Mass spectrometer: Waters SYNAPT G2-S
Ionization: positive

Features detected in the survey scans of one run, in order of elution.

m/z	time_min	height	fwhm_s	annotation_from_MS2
177.055	2.33	5.5e4	17
145.029	2.33	2.7e4	17
123.045	2.33	2.7e4	13
274.069	2.33	1.7e4	12
180.066	2.33	9.9e3	21
397.110	2.33	8.8e3	25
117.034	2.33	6.7e3	21
224.029	2.33	5.1e3	12
149.060	2.33	5.0e3	41
218.013	2.33	4.6e3	12
186.055	2.33	4.6e3	13
130.066	2.41	6.9e4	16
371.168	2.41	3.4e4	37
391.100	2.41	1.7e4	46
158.061	2.41	1.3e4	20
316.212	2.41	9.3e3	21
285.131	2.41	7.2e3	21
425.178	2.41	6.1e3	32
318.227	2.41	5.5e3	12
309.143	2.41	5.2e3	17
339.105	2.41	4.7e3	21
443.188	2.41	4.0e3	41
283.115	2.47	5.8e4	17
302.196	2.47	5.7e4	17
107.050	2.47	5.1e3	25
254.102	2.47	4.5e3	58
469.204	2.47	3.8e3	25
309.132	2.47	3.6e3	32
353.084	2.47	3.5e3	25
295.117	2.47	3.2e3	12
311.183	2.47	3.0e3	44
381.117	2.53	4.1e4	16
146.061	2.53	2.7e4	16
239.089	2.53	2.4e4	16
367.137	2.53	1.5e4	16
243.121	2.53	1.1e4	20
205.086	2.53	8.0e3	16
269.136	2.53	6.9e3	20
135.118	2.53	5.3e3	16
191.106	2.53	4.6e3	24
144.081	2.53	4.5e3	16
195.065	2.53	3.9e3	16
263.090	2.53	3.1e3	24
355.100	2.53	2.7e3	50
369.152	2.61	1.4e5	17
374.085	2.61	8.2e4	17
225.110	2.61	5.9e4	17
288.085	2.61	2.8e4	13
130.050	2.61	2.3e4	17
334.092	2.61	1.5e4	20
135.045	2.61	1.0e4	16
193.121	2.61	6.6e3	17
306.097	2.61	5.4e3	20
250.107	2.61	4.8e3	12
242.081	2.61	4.4e3	20
289.114	2.61	4.3e3	12
266.103	2.61	3.6e3	17
149.097	2.61	3.5e3	46
373.147	2.61	3.4e3	20
377.084	2.61	3.2e3	24
207.065	2.61	3.1e3	50
249.111	2.61	3.1e3	20
107.086	2.61	2.9e3	20
176.071	2.61	2.9e3	17
211.144	2.67	3.5e4	17
328.212	2.67	2.5e4	17
425.142	2.67	2.3e4	17
199.022	2.67	9.6e3	17
387.126	2.67	7.8e3	13
423.162	2.67	7.2e3	29
330.228	2.67	7.1e3	17
351.105	2.67	6.2e3	20
365.121	2.67	4.5e3	25
355.173	2.67	4.0e3	20
451.193	2.75	6.3e4	12	C21H32NaO9+
235.170	2.75	5.3e4	20
206.079	2.75	2.3e4	25
237.074	2.75	1.8e4	12
177.128	2.75	1.6e4	17
411.201	2.75	1.0e4	8
429.211	2.75	9.5e3	22
251.126	2.75	8.2e3	17
409.110	2.75	6.8e3	17
109.066	2.75	4.4e3	25
453.208	2.75	4.1e3	29
182.097	2.81	2.8e5	17	C13H12N+
167.073	2.81	7.6e4	17
344.207	2.81	1.7e4	17
230.078	2.81	1.2e4	25
151.076	2.81	5.4e3	17
193.086	2.81	5.2e3	17
137.060	2.89	8.9e3	15
175.149	2.89	6.8e3	29
427.193	2.89	6.6e3	15
407.095	2.89	5.6e3	17
221.079	2.89	4.9e3	29
359.131	2.89	3.2e3	12
208.095	2.95	4.4e4	17
279.131	2.95	3.7e4	20
399.126	2.95	1.9e4	17
239.089	2.95	1.6e4	17
227.126	2.95	6.9e3	20
207.065	2.95	5.3e3	17
316.213	2.95	5.2e3	20
265.105	2.95	5.2e3	49
471.219	2.95	5.2e3	37
209.080	2.95	2.9e3	24
307.116	2.95	2.8e3	49
451.193	3.01	1.4e4	15
217.159	3.01	1.0e4	29
225.110	3.01	4.1e3	24
177.055	3.01	4.1e3	20
425.141	3.09	1.8e4	17
463.157	3.09	5.6e3	17
209.116	3.09	5.3e3	17
291.132	3.09	5.1e3	20
417.114	3.09	4.0e3	49
191.107	3.09	3.6e3	20
323.157	3.09	3.5e3	25
191.071	3.15	1.0e5	20	C11H11O3+
272.186	3.15	2.9e4	25
267.121	3.15	1.2e4	17
163.076	3.15	1.0e4	17
235.058	3.15	9.5e3	12
365.120	3.15	7.5e3	25
393.115	3.15	7.1e3	17
260.091	3.15	3.4e3	25
339.160	3.15	3.3e3	25
284.185	3.23	8.0e3	37
327.105	3.23	4.6e3	28
387.162	3.29	6.4e3	17
698.106	3.29	4.3e3	12
483.146	3.29	3.5e3	45
473.198	3.29	3.4e3	33
287.147	3.29	3.1e3	17
253.106	3.29	2.8e3	29
345.152	3.37	1.2e4	25
346.222	3.37	8.5e3	12
295.095	3.37	3.5e3	20
381.117	3.37	2.7e3	15
188.071	3.43	2.9e4	20
332.243	3.43	1.4e4	28
307.152	3.43	5.6e3	12
181.086	3.43	5.3e3	12
239.126	3.43	4.3e3	20
203.070	3.43	4.1e3	20
371.167	3.43	4.0e3	17
107.049	3.43	3.8e3	33
235.169	3.43	3.8e3	17
431.068	3.43	3.5e3	17
462.233	3.43	3.5e3	24
135.081	3.43	3.0e3	17
407.094	3.43	2.8e3	20
237.044	3.43	2.8e3	20
144.081	3.43	2.8e3	28
415.100	3.49	5.3e5	12
171.081	3.49	2.7e5	15
375.107	3.49	2.5e5	15
807.209	3.49	2.1e5	24
392.110	3.49	5.0e4	15
397.089	3.49	3.0e4	12
330.137	3.49	1.8e4	20
221.079	3.49	1.4e4	15
152.062	3.49	1.4e4	15
153.070	3.49	1.3e4	15
411.198	3.49	1.2e4	15
216.036	3.49	1.1e4	15
293.081	3.49	1.0e4	15
128.063	3.49	9.9e3	15
311.091	3.49	9.8e3	15
357.097	3.49	7.7e3	28
367.136	3.49	6.1e3	44
143.086	3.49	5.9e3	15
339.086	3.49	5.5e3	24
172.976	3.49	5.5e3	29
437.081	3.49	5.3e3	20
309.131	3.49	5.3e3	15
337.090	3.49	4.8e3	37
446.028	3.49	4.8e3	17
329.102	3.49	3.8e3	33
321.076	3.49	2.7e3	24
316.212	3.49	2.7e3	17
429.079	3.49	2.7e3	28
170.060	3.57	2.5e5	17
385.146	3.57	1.4e4	17
115.055	3.57	8.8e3	17
199.022	3.57	7.3e3	17
425.141	3.57	7.2e3	17
302.196	3.57	6.8e3	13
358.222	3.57	5.3e3	42
225.110	3.57	4.9e3	17
151.076	3.57	4.4e3	17
391.100	3.57	4.1e3	45
379.100	3.57	3.3e3	28
369.152	3.63	2.1e5	17	C16H26NaO8+
193.062	3.63	1.7e4	32
311.147	3.63	9.9e3	21
391.133	3.63	8.6e3	20
231.136	3.63	6.1e3	28
265.143	3.63	4.4e3	32
135.117	3.63	4.4e3	17
184.057	3.63	3.9e3	40
326.196	3.63	3.8e3	36
107.086	3.63	3.6e3	21
133.102	3.63	3.0e3	17
247.133	3.63	2.9e3	57
359.131	3.63	2.9e3	13
383.131	3.71	7.3e4	17
130.066	3.71	2.5e4	28	C9H8N+
207.100	3.71	5.6e3	17
421.146	3.71	5.1e3	17
415.099	3.76	2.6e5	17
131.050	3.76	5.7e4	17	C9H7O+
171.081	3.76	5.3e4	17
239.068	3.76	4.2e4	25
103.055	3.76	3.4e4	12
446.029	3.76	9.5e3	17
217.086	3.76	9.3e3	13
410.144	3.76	5.1e3	32
449.106	3.76	3.9e3	12
118.066	3.76	3.5e3	17
233.117	3.76	3.4e3	17
341.007	3.84	3.3e4	12
445.110	3.84	3.2e4	15
334.990	3.84	1.8e4	12
483.146	3.84	7.6e3	28
215.070	3.84	5.1e3	24
481.131	3.84	4.2e3	15
343.138	3.84	4.1e3	15
425.177	3.84	3.7e3	33
201.091	3.84	3.2e3	28
369.152	3.90	7.1e4	17
273.076	3.90	1.4e4	15
185.115	3.90	5.0e3	20
316.003	3.96	7.3e3	17
234.993	3.96	7.0e3	12
193.967	3.96	5.2e3	12
207.982	3.96	4.2e3	12
269.136	3.96	4.0e3	28
249.008	3.96	3.4e3	12
271.944	4.04	5.6e3	17
509.162	4.10	4.1e4	20
197.081	4.10	2.1e4	20
161.060	4.10	1.1e4	32
227.060	4.10	8.4e3	12
328.211	4.10	6.7e3	17
211.095	4.10	6.5e3	17
451.193	4.10	5.7e3	17
364.061	4.10	5.4e3	25
265.105	4.10	4.9e3	32
233.077	4.10	4.1e3	25
435.126	4.10	3.3e3	20
133.065	4.10	3.3e3	21
409.148	4.18	3.7e3	17
369.152	4.24	8.6e5	12
311.149	4.24	5.1e4	12	C16H23O6+
519.219	4.24	2.9e4	17
385.122	4.24	1.9e4	32
135.118	4.24	1.6e4	12
285.185	4.24	1.5e4	20
391.133	4.24	1.4e4	12
265.143	4.24	1.4e4	17
184.057	4.24	1.4e4	17
193.120	4.24	1.3e4	12
107.086	4.24	1.1e4	12
247.133	4.24	7.5e3	12
473.199	4.24	7.0e3	17
283.154	4.24	6.5e3	24
505.239	4.24	5.3e3	20
231.138	4.24	3.5e3	28
294.142	4.24	3.0e3	40
229.123	4.24	2.9e3	45
159.117	4.24	2.9e3	17
271.165	4.32	9.0e4	15
130.066	4.32	8.5e4	12
125.097	4.32	1.0e4	15
129.067	4.32	9.8e3	15
401.088	4.32	8.3e3	32
272.073	4.32	6.1e3	28
203.109	4.32	5.7e3	20
275.128	4.32	5.5e3	17
355.173	4.32	5.4e3	20
267.121	4.32	5.0e3	15
295.152	4.32	4.7e3	15
385.147	4.32	4.5e3	15
445.145	4.32	4.0e3	28
403.090	4.32	3.8e3	45
118.066	4.32	3.3e3	15
460.111	4.32	3.2e3	20
253.155	4.32	3.1e3	20
209.115	4.32	2.8e3	20
429.173	4.38	7.1e4	17	C18H30NaO10+
223.073	4.38	6.6e3	12
221.077	4.38	5.5e3	17
286.201	4.38	4.6e3	28
253.142	4.38	4.4e3	24
149.133	4.38	3.5e3	17
195.138	4.38	2.9e3	17
449.141	4.43	4.4e3	37
163.075	4.43	2.8e3	15
193.062	4.51	2.7e4	24
293.139	4.51	1.4e4	13
330.228	4.65	5.7e4	20
285.185	4.65	1.2e4	16	C19H25O2+
249.074	4.79	7.6e3	20
167.071	4.79	2.7e3	12
137.988	4.85	5.4e3	142
379.100	4.85	5.0e3	15
371.167	4.85	4.0e3	20
268.911	4.85	3.7e3	91
203.107	4.90	4.5e3	12
113.964	4.90	4.4e3	219
286.201	4.98	2.6e5	16
267.120	4.98	4.3e4	13
591.167	4.98	3.5e4	13
303.086	4.98	2.1e4	25
185.096	4.98	1.7e4	13
227.128	4.98	1.1e4	13
501.099	4.98	6.9e3	12
449.178	4.98	6.4e3	16
209.117	4.98	4.4e3	16
297.168	5.04	6.9e3	16
383.133	5.04	3.4e3	16
299.201	5.04	3.3e3	32
181.086	5.04	3.0e3	16
265.143	5.04	2.9e3	25
195.912	5.12	4.8e3	100
235.169	5.12	3.3e3	21
407.165	5.18	4.3e3	16
429.172	5.18	3.3e3	16
497.142	5.26	1.1e4	20
281.117	5.26	6.4e3	20
463.157	5.31	4.2e4	12
151.076	5.31	1.2e4	15
328.212	5.31	9.1e3	32
247.133	5.31	4.9e3	12
190.934	5.31	4.6e3	96
170.061	5.45	4.3e4	12
415.097	5.45	5.5e3	20
163.076	5.45	4.4e3	20
286.201	5.51	3.8e4	13
308.186	5.51	1.4e4	25
407.167	5.51	3.7e3	16
310.202	5.65	9.7e4	12
125.097	5.72	3.6e3	20
369.152	5.78	2.0e4	17
267.121	5.78	1.0e4	15	C14H19O5+
453.209	5.78	6.4e3	37
454.209	5.78	5.0e3	40
298.201	5.78	4.5e3	12
387.162	5.78	3.9e3	25
330.228	5.84	7.3e4	12
303.196	5.84	6.7e3	24
257.190	5.84	6.0e3	20
285.185	5.84	5.3e3	20
469.204	5.92	2.4e4	17
411.162	5.92	1.2e4	17
463.157	5.92	3.5e3	17
235.170	5.92	3.1e3	32
342.135	5.92	3.1e3	17
477.173	5.98	2.4e4	20
165.091	5.98	1.0e4	20
247.133	5.98	8.2e3	17
229.123	5.98	7.7e3	32
201.128	5.98	5.1e3	22
275.126	5.98	3.1e3	29
180.102	5.98	2.9e3	20
310.201	6.06	7.6e5	17	C17H28NO4+
308.186	6.06	2.5e4	17
251.128	6.06	2.0e4	17
455.188	6.06	1.4e4	13
501.230	6.06	1.2e4	33
412.285	6.06	7.9e3	29
204.087	6.06	6.7e3	41
273.110	6.06	6.2e3	17
332.184	6.06	6.1e3	17
138.056	6.06	4.5e3	20
229.086	6.06	4.2e3	33
385.146	6.06	3.7e3	12
411.200	6.06	3.3e3	32
464.191	6.12	3.3e5	16	C23H30NO9+
145.066	6.12	1.5e5	17
563.246	6.12	7.5e4	24
313.219	6.12	5.0e4	32
301.219	6.12	4.8e4	20
115.055	6.12	2.8e4	17
163.076	6.12	2.3e4	29
591.167	6.12	2.1e4	17
413.177	6.12	1.5e4	25
117.070	6.12	1.4e4	17
247.094	6.12	1.2e4	17
253.143	6.12	9.8e3	17
119.086	6.12	8.9e3	17
317.211	6.12	6.1e3	20
349.236	6.12	4.7e3	33
299.201	6.12	4.7e3	37
207.102	6.12	3.1e3	17
471.219	6.12	3.1e3	20
245.117	6.12	3.0e3	29
139.112	6.12	2.8e3	37
